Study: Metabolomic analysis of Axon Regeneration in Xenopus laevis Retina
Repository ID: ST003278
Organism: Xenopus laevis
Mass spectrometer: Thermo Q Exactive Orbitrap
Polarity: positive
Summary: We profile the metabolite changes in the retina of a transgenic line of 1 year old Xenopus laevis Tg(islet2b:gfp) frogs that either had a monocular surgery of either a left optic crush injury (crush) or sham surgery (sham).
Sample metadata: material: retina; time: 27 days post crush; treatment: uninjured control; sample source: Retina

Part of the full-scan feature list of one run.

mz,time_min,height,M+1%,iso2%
233.201,13.92,5.2e5,-,-
495.090,13.92,5.1e5,-,-
310.273,13.92,5.0e5,-,-
365.157,13.92,5.0e5,-,-
326.377,13.92,5.0e5,-,-
350.166,13.92,5.0e5,-,-
708.488,13.92,5.0e5,50,-
272.294,13.92,4.8e5,-,-
625.391,13.92,4.8e5,42,-
368.424,13.92,4.8e5,-,-
128.143,13.92,4.8e5,-,-
173.078,13.92,4.7e5,-,-
729.417,13.92,4.6e5,36,-
270.315,13.92,4.6e5,-,-
342.101,13.92,4.6e5,-,-
117.102,13.92,4.6e5,-,-
388.253,13.92,4.4e5,-,-
101.108,13.92,4.3e5,-,-
242.247,13.92,4.3e5,-,-
160.133,13.92,4.3e5,-,-
228.232,13.92,4.3e5,-,-
511.085,13.92,4.2e5,-,-
200.201,13.92,4.2e5,-,-
233.078,13.92,4.1e5,-,-
222.170,13.92,4.1e5,-,-
84.064,13.92,4.0e5,-,-
214.216,13.92,4.0e5,-,-
432.280,13.92,4.0e5,-,-
277.104,13.92,3.9e5,-,-
116.143,13.92,3.9e5,-,-
321.130,13.92,3.9e5,-,-
155.154,13.92,3.9e5,-,-
393.209,13.92,3.9e5,-,-
374.341,13.92,3.8e5,-,-
425.286,13.92,3.8e5,-,-
409.183,13.92,3.8e5,-,-
195.122,13.92,3.8e5,-,-
479.095,13.92,3.7e5,40,-
271.151,13.92,3.7e5,-,-
242.284,13.92,3.7e5,-,-
202.180,13.92,3.7e5,-,-
341.266,13.92,3.7e5,-,-
121.016,13.92,3.6e5,-,-
453.209,13.92,3.6e5,-,-
81.988,13.92,3.6e5,-,-
328.320,13.92,3.6e5,-,-
405.052,13.92,3.6e5,-,-
342.336,13.92,3.5e5,3,-
196.144,13.92,3.5e5,-,-
115.123,13.92,3.5e5,-,-
108.081,13.92,3.4e5,-,-
389.177,13.92,3.4e5,-,-
136.112,13.92,3.4e5,-,-
130.123,13.92,3.4e5,-,-
169.170,13.92,3.2e5,-,-
669.417,13.92,3.2e5,-,-
141.102,13.92,3.1e5,-,-
169.133,13.92,3.1e5,-,-
472.363,13.92,3.1e5,-,-
301.075,13.92,3.1e5,-,-
277.077,13.92,3.1e5,-,-
129.139,13.92,3.1e5,-,-
278.067,13.92,3.0e5,-,-
183.162,13.92,3.0e5,-,-
344.294,13.92,3.0e5,-,-
120.081,13.92,2.9e5,-,-
437.235,13.92,2.9e5,-,-
150.128,13.92,2.9e5,-,-
391.192,13.92,2.9e5,-,-
328.232,13.92,2.9e5,-,-
444.331,13.92,2.8e5,-,-
174.149,13.92,2.7e5,-,-
465.260,13.92,2.7e5,-,-
178.122,13.92,2.7e5,-,-
158.964,13.92,2.6e5,-,-
242.925,13.92,2.6e5,-,-
773.444,13.92,2.6e5,-,-
315.177,13.92,2.6e5,-,-
183.149,13.92,2.6e5,-,-
316.320,13.92,2.6e5,-,-
268.263,13.92,2.6e5,-,-
312.362,13.92,2.5e5,-,-
587.273,13.92,2.5e5,-,-
270.242,13.92,2.5e5,-,-
497.235,13.92,2.5e5,-,-
752.514,13.92,2.5e5,44,-
355.281,13.92,2.4e5,-,-
294.938,13.92,2.4e5,-,-
165.138,13.92,2.4e5,-,-
278.232,13.92,2.4e5,-,-
214.180,13.92,2.4e5,-,-
796.540,13.92,2.3e5,-,-
285.327,13.92,2.3e5,-,-
329.193,13.92,2.3e5,-,-
205.191,13.92,2.2e5,-,-
174.185,13.92,2.2e5,-,-
322.135,13.92,2.2e5,-,-
476.306,13.92,2.2e5,-,-
242.211,13.92,2.2e5,-,-
188.164,13.92,2.2e5,-,-
168.113,13.92,2.2e5,-,-
289.140,13.92,2.1e5,-,-
362.926,13.92,2.1e5,-,-
108.058,13.92,2.1e5,-,-
129.102,13.92,2.1e5,-,-
516.389,13.92,2.1e5,-,-
403.193,13.92,2.1e5,-,-
157.170,13.92,2.0e5,-,-
428.336,13.92,2.0e5,-,-
109.076,13.92,2.0e5,-,-
124.076,13.92,2.0e5,-,-
193.181,13.92,2.0e5,-,-
340.393,13.92,2.0e5,-,-
205.079,13.92,1.9e5,-,-
354.284,13.92,1.9e5,-,-
560.414,13.92,1.9e5,-,-
388.393,13.92,1.9e5,-,-
231.120,13.92,1.9e5,-,-
144.174,13.92,1.9e5,-,-
106.065,13.92,1.8e5,-,-
327.250,13.92,1.8e5,-,-
142.159,13.92,1.8e5,-,-
210.133,13.92,1.8e5,-,-
228.195,13.92,1.8e5,-,-
227.125,13.92,1.8e5,-,-
121.974,13.92,1.8e5,-,-
74.095,13.92,1.7e5,-,-
113.107,13.95,6.8e5,-,-
102.092,14.04,1.6e6,4,-
88.112,14.04,1.1e6,5,-
79.990,14.04,7.9e5,-,-
105.111,14.04,7.7e5,4,-
332.330,14.04,7.0e5,-,-
83.061,14.04,6.6e5,4,-
273.166,14.04,3.6e5,13,-
102.128,14.04,2.8e5,-,-
353.144,14.04,2.7e5,-,-
74.097,14.16,8.6e5,-,-
74.097,14.23,2.0e6,-,-
88.113,14.25,2.0e6,5,-
113.107,14.25,1.8e6,6,-
105.111,14.25,1.2e6,3,-
298.310,14.25,1.1e6,20,2
352.182,14.25,1.0e6,22,-
332.330,14.25,8.7e5,23,3
279.093,14.25,8.5e5,18,2
111.092,14.25,6.9e5,7,-
282.315,14.25,6.9e5,21,6
83.061,14.25,6.6e5,6,-
304.299,14.25,6.2e5,23,3
273.167,14.25,5.6e5,14,-
256.299,14.25,5.5e5,18,-
102.128,14.25,5.3e5,8,-
75.100,14.25,4.9e5,-,-
324.150,14.25,4.7e5,22,-
300.325,14.25,4.2e5,18,-
146.117,14.25,4.2e5,7,3
79.990,14.25,4.0e5,-,-
217.104,14.25,3.5e5,11,-
167.154,14.25,3.4e5,11,3
87.100,14.25,3.3e5,-,-
125.107,14.25,3.0e5,6,-
353.145,14.25,2.9e5,28,5
144.982,14.25,2.9e5,-,-
132.102,14.25,2.8e5,8,6
263.088,14.25,2.7e5,21,5
337.146,14.25,2.5e5,18,-
360.362,14.25,2.4e5,20,-
100.112,14.25,2.3e5,-,-
313.198,14.25,2.2e5,19,-
296.294,14.25,2.1e5,17,-
215.125,14.25,2.1e5,7,-
118.123,14.25,1.8e5,-,-
95.061,14.25,1.7e5,-,-
74.097,14.35,1.9e6,1,-
298.310,14.39,2.2e6,19,2
279.093,14.39,1.8e6,19,2
332.330,14.39,1.8e6,21,3
352.181,14.39,1.8e6,24,3
83.061,14.39,1.8e6,4,-
105.111,14.39,1.7e6,2,-
282.315,14.39,1.4e6,22,7
79.990,14.39,1.3e6,3,8
304.299,14.39,1.2e6,24,2
111.092,14.39,1.1e6,6,-
256.299,14.39,1.1e6,18,-
324.150,14.39,9.5e5,23,-
300.325,14.39,8.8e5,19,-
273.166,14.39,8.0e5,12,-
146.117,14.39,7.5e5,8,2
102.128,14.39,6.4e5,7,6
353.144,14.39,6.2e5,25,3
263.088,14.39,5.9e5,20,5
132.102,14.39,5.5e5,9,5
217.104,14.39,5.5e5,8,-
167.154,14.39,5.4e5,11,5
125.107,14.39,5.1e5,9,-
360.361,14.39,4.7e5,28,-
296.294,14.39,4.7e5,19,-
87.092,14.39,4.7e5,-,-
